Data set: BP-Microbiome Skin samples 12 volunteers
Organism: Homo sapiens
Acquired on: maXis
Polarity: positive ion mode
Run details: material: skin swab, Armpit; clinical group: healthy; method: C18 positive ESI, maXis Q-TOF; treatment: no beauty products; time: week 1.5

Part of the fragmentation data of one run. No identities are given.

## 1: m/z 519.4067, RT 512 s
76.0754 | 27
99.0840 | 48
115.0807 | 31
115.1122 | 100
117.0885 | 40
143.0748 | 32
173.1574 | 57
185.1318 | 29
214.1554 | 89
231.1905 | 29
233.1812 | 32
243.1745 | 33
269.7291 | 34
290.2327 | 30
291.8198 | 32
298.7382 | 48
309.1305 | 28
450.3409 | 30
511.3927 | 56
513.3771 | 47
516.6885 | 41
519.4079 | 36

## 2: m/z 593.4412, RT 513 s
87.0459 | 30
89.0610 | 33
111.1147 | 26
117.0892 | 27
133.0871 | 26
177.1151 | 100
199.1303 | 36
215.1291 | 28
221.1687 | 31
259.9080 | 26
286.1425 | 27
295.6893 | 50
314.2440 | 27
318.2104 | 32
320.1825 | 28
342.7739 | 33
383.7498 | 38
458.7854 | 46
569.2966 | 31
584.9232 | 66
587.4002 | 67
587.9042 | 30

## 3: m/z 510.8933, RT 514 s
76.0753 | 51
101.0938 | 31
115.1117 | 38
117.0909 | 81
173.1537 | 100
174.1658 | 33
175.1326 | 38
189.1209 | 31
226.9501 | 32
226.9980 | 47
268.2194 | 32
290.2358 | 44
309.8016 | 40
327.8208 | 33
336.8006 | 33
347.0192 | 35
347.2822 | 42
369.7931 | 31
376.8257 | 33
384.7587 | 37
467.0768 | 38
508.3648 | 38

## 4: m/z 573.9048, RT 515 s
97.0946 | 34
155.1045 | 33
166.0920 | 37
169.1961 | 34
177.1127 | 39
188.1026 | 34
221.1419 | 33
224.1527 | 43
257.3056 | 39
322.9262 | 34
385.3674 | 51
429.2760 | 60
450.2689 | 35
541.6597 | 38
562.9083 | 58
563.9242 | 87
565.3472 | 34
565.3936 | 57
565.8997 | 34
571.4314 | 40
571.9235 | 90
573.9047 | 100

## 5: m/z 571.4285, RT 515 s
113.1354 | 51
114.8845 | 56
116.9671 | 51
133.0846 | 81
142.0943 | 63
177.1092 | 59
197.2271 | 55
199.1245 | 53
203.0343 | 60
221.1331 | 63
232.1274 | 69
283.1807 | 51
395.2249 | 55
400.3315 | 58
528.1428 | 80
555.3803 | 58
562.9174 | 95
563.3685 | 67
563.4156 | 100
565.9072 | 59
565.9545 | 58
569.4500 | 59

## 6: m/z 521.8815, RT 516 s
82.9459 | 43
87.0421 | 35
99.0812 | 34
115.1114 | 45
117.0923 | 79
133.0807 | 40
160.1359 | 31
173.1520 | 100
175.1353 | 46
189.0499 | 38
231.1951 | 44
243.1839 | 38
244.1738 | 41
273.1877 | 46
286.7783 | 33
299.7445 | 46
314.8432 | 35
382.3412 | 40
427.2849 | 42
515.3110 | 35
519.3895 | 37
519.5979 | 41

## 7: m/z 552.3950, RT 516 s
90.0481 | 42
97.1005 | 84
117.0918 | 42
133.0856 | 68
133.1151 | 49
144.0823 | 48
155.1739 | 41
177.1113 | 54
200.1329 | 41
203.0400 | 42
219.1186 | 45
253.2879 | 73
254.1425 | 52
297.3127 | 44
317.6749 | 46
417.2370 | 100
418.7560 | 43
447.2033 | 45
541.4070 | 66
543.3790 | 64
544.3778 | 47
552.3943 | 97

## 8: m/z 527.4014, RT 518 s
89.0660 | 41
113.1311 | 42
133.0867 | 33
177.1134 | 52
208.9142 | 47
221.1406 | 37
236.0050 | 36
243.1531 | 42
254.1410 | 35
276.1499 | 34
298.6714 | 32
384.7390 | 32
395.2305 | 61
402.2986 | 35
452.8666 | 40
518.8771 | 64
518.9814 | 44
519.3854 | 76
519.9006 | 54
521.3620 | 100
521.8748 | 54
524.3709 | 55

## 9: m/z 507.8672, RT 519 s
87.0290 | 32
89.0604 | 64
90.0669 | 35
133.0839 | 74
166.0893 | 35
210.1179 | 54
221.1409 | 41
276.1577 | 37
292.2271 | 35
298.1700 | 34
341.3404 | 36
349.0588 | 36
362.2162 | 74
366.1207 | 34
372.7308 | 35
373.2155 | 55
496.8760 | 48
497.3715 | 88
497.9232 | 39
499.3514 | 100
499.8620 | 79
507.8654 | 50

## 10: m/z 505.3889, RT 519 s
89.0581 | 100
127.1467 | 39
133.0869 | 41
141.1631 | 37
177.1129 | 45
184.8936 | 37
221.1362 | 44
303.7535 | 44
313.1978 | 40
318.6959 | 37
326.8172 | 43
329.1898 | 41
333.8082 | 37
362.2170 | 86
371.2355 | 41
372.8651 | 41
382.2197 | 41
489.8032 | 51
496.8741 | 65
497.8700 | 40
499.3541 | 40
505.3848 | 41

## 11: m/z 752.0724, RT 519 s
99.0811 | 49
117.0877 | 38
173.1546 | 64
174.1604 | 36
231.1878 | 44
243.1744 | 46
269.7157 | 39
281.2068 | 36
291.2195 | 37
298.7401 | 48
311.2167 | 36
331.2489 | 35
348.2793 | 38
397.3853 | 36
457.2345 | 38
490.3359 | 38
506.3246 | 35
513.3809 | 36
553.3532 | 37
694.5593 | 47
711.9454 | 38
752.0651 | 100

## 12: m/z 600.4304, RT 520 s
90.9766 | 79
158.9656 | 68
173.1545 | 85
197.0093 | 88
203.0540 | 92
235.1507 | 86
244.1519 | 72
252.1907 | 75
273.8878 | 64
286.8251 | 67
303.1302 | 81
316.8496 | 86
320.1455 | 57
346.7858 | 71
347.8009 | 62
355.8774 | 57
430.8959 | 62
531.4231 | 72
571.6318 | 76
598.4755 | 65
598.8986 | 69
600.4225 | 100

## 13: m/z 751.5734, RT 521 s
83.0893 | 56
135.1158 | 52
139.0797 | 74
141.1646 | 58
147.0130 | 47
151.0097 | 60
173.1533 | 95
184.8857 | 100
185.1317 | 57
310.1168 | 59
312.8253 | 56
317.2039 | 62
343.1566 | 56
361.3213 | 56
365.1517 | 58
397.1678 | 48
407.2464 | 62
413.2799 | 86
638.7830 | 61
737.5156 | 71
743.5366 | 64
751.5814 | 58

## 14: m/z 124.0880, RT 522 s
83.0604 | 29
86.7272 | 37
107.0620 | 37
124.0884 | 100

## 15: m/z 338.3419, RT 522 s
101.0580 | 37
125.1108 | 100
212.2002 | 60
239.0110 | 66
271.0434 | 22
295.0380 | 56
303.3004 | 57
304.3018 | 65
321.3104 | 46

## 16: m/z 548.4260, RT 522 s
101.0959 | 27
115.1157 | 50
121.9513 | 29
159.1389 | 34
173.0790 | 26
173.1569 | 100
173.1862 | 32
186.1313 | 33
214.1567 | 59
215.1468 | 27
231.1972 | 27
243.1766 | 30
294.2395 | 29
298.7373 | 27
299.7380 | 32
301.1301 | 31
301.2176 | 48
336.7646 | 31
366.7379 | 31
413.2716 | 28
528.4908 | 34
542.3951 | 40

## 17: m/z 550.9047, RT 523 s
115.1130 | 100
116.1131 | 48
117.0900 | 53
173.1532 | 100
210.1751 | 24
214.1573 | 33
216.9204 | 29
226.9535 | 24
231.1938 | 39
243.1761 | 61
269.7251 | 27
270.7489 | 25
280.8742 | 30
299.7484 | 27
301.2216 | 27
307.2566 | 26
314.2759 | 33
375.8352 | 25
429.2801 | 50
514.3599 | 27
542.8945 | 25
550.9042 | 52

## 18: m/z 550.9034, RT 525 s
101.0960 | 28
115.1128 | 100
116.1201 | 16
117.0907 | 38
173.1539 | 81
174.1623 | 21
175.1336 | 21
214.0953 | 18
214.1539 | 56
231.1945 | 62
233.1707 | 20
243.1812 | 44
249.2228 | 17
269.7219 | 27
386.3087 | 18
406.3323 | 17
487.3301 | 17
539.9190 | 20
541.4380 | 17
542.3942 | 38
548.4217 | 27
550.9099 | 39

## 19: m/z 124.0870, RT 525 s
91.9559 | 18
124.0887 | 100

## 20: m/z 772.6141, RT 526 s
85.1056 | 24
89.0608 | 24
111.1336 | 33
133.0884 | 40
168.0397 | 21
191.0753 | 21
221.1375 | 22
222.1424 | 25
253.3003 | 21
264.8249 | 22
297.1826 | 31
311.2311 | 23
311.2872 | 23
342.3470 | 23
424.7563 | 22
466.7549 | 23
542.6459 | 25
560.6918 | 29
654.6622 | 21
670.5920 | 24
769.5963 | 25
772.6095 | 100

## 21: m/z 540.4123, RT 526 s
102.0977 | 25
115.1113 | 48
117.0934 | 42
137.1057 | 22
140.0685 | 30
146.1106 | 27
173.1557 | 100
174.1609 | 20
175.1331 | 35
184.8911 | 21
186.1258 | 31
188.9051 | 21
231.2002 | 20
261.2108 | 26
270.8730 | 20
299.2252 | 22
303.2413 | 24
320.8577 | 23
374.8990 | 21
397.3304 | 21
464.2715 | 21
505.3907 | 33

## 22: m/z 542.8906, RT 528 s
81.0311 | 100
99.0793 | 55
115.1121 | 62
117.0892 | 75
135.0974 | 34
173.1553 | 76
184.8858 | 34
185.1351 | 38
191.9090 | 43
214.1536 | 37
215.1409 | 35
220.1530 | 32
231.2018 | 41
234.1797 | 31
272.2065 | 32
289.2349 | 30
306.9081 | 36
311.2263 | 42
386.3011 | 45
405.3154 | 32
405.3674 | 34
540.4316 | 34

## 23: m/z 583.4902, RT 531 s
93.0707 | 7
118.0879 | 6
158.9610 | 5
190.9033 | 11
211.2399 | 5
216.9242 | 6
228.9013 | 6
240.1433 | 7
273.1651 | 6
299.8103 | 7
327.2061 | 5
337.2646 | 6
344.7645 | 5
362.7742 | 5
470.7409 | 7
538.4128 | 5
547.4360 | 6
581.4720 | 6
581.4908 | 7
581.5332 | 7
581.8593 | 7
583.4906 | 100

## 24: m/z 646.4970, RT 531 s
129.0956 | 17
137.1058 | 29
157.1042 | 23
182.8937 | 21
255.2247 | 16
267.1205 | 21
269.2463 | 21
270.8863 | 13
341.1566 | 15
445.7211 | 17
447.2943 | 14
464.3233 | 15
475.6620 | 17
509.1836 | 14
532.6761 | 13
556.7875 | 15
564.6242 | 16
576.5486 | 19
579.7034 | 15
621.3839 | 15
644.5900 | 18
646.4953 | 100

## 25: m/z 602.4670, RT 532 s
132.9731 | 13
177.1221 | 15
184.8976 | 21
212.8784 | 15
226.9504 | 9
246.8997 | 10
291.8675 | 10
298.8644 | 18
302.8193 | 12
331.1627 | 15
356.6699 | 10
404.7953 | 17
418.0163 | 13
428.7536 | 10
473.3193 | 11
490.9049 | 14
507.6729 | 17
535.3818 | 11
546.6362 | 11
554.6785 | 11
599.4497 | 12
602.4669 | 100

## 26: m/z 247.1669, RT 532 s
124.0878 | 100
168.9430 | 52
175.9731 | 51
184.8939 | 36
186.1340 | 22
186.9812 | 34
202.9978 | 19
223.9863 | 26

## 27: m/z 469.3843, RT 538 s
80.9469 | 71
90.9767 | 68
117.0940 | 44
123.0822 | 100
140.0684 | 80
179.9721 | 67
190.9022 | 55
253.9144 | 59
283.8468 | 45
295.0923 | 56
295.8919 | 47
352.7943 | 52
353.7994 | 61
367.0497 | 94
378.7849 | 47
384.7394 | 56
433.2971 | 92
439.2848 | 47
450.0412 | 47
453.3071 | 70
467.2918 | 58
469.3799 | 86

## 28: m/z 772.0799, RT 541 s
99.0820 | 24
101.0980 | 33
115.1137 | 47
118.0923 | 27
135.0998 | 24
168.0394 | 26
173.1539 | 100
174.1443 | 27
175.1314 | 39
185.1374 | 29
231.1956 | 36
233.1763 | 58
243.1815 | 51
261.9666 | 26
269.7196 | 36
271.1940 | 25
272.1977 | 31
272.7021 | 27
298.7374 | 26
445.3100 | 24
461.8893 | 23
714.5008 | 24

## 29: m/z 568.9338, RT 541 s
115.1106 | 100
121.0989 | 58
157.1216 | 64
173.1545 | 85
174.1530 | 63
175.1314 | 63
177.1010 | 59
184.8913 | 61
186.1314 | 60
231.1947 | 55
251.1884 | 56
261.2046 | 71
269.7163 | 51
272.2000 | 66
286.8123 | 58
291.2178 | 62
293.1801 | 51
411.3814 | 79
477.7673 | 52
539.5068 | 61
539.8994 | 61
555.4094 | 54

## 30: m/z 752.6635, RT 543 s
84.0726 | 38
102.0677 | 29
113.1291 | 27
117.0900 | 40
123.9461 | 34
127.1492 | 29
184.8916 | 30
201.0763 | 28
236.1154 | 31
254.2917 | 35
284.8159 | 35
287.1894 | 30
311.3189 | 26
312.3370 | 31
432.7515 | 29
592.8436 | 35
621.3391 | 29
642.6632 | 33
735.6578 | 40
737.6566 | 31
750.6563 | 36
752.6540 | 100
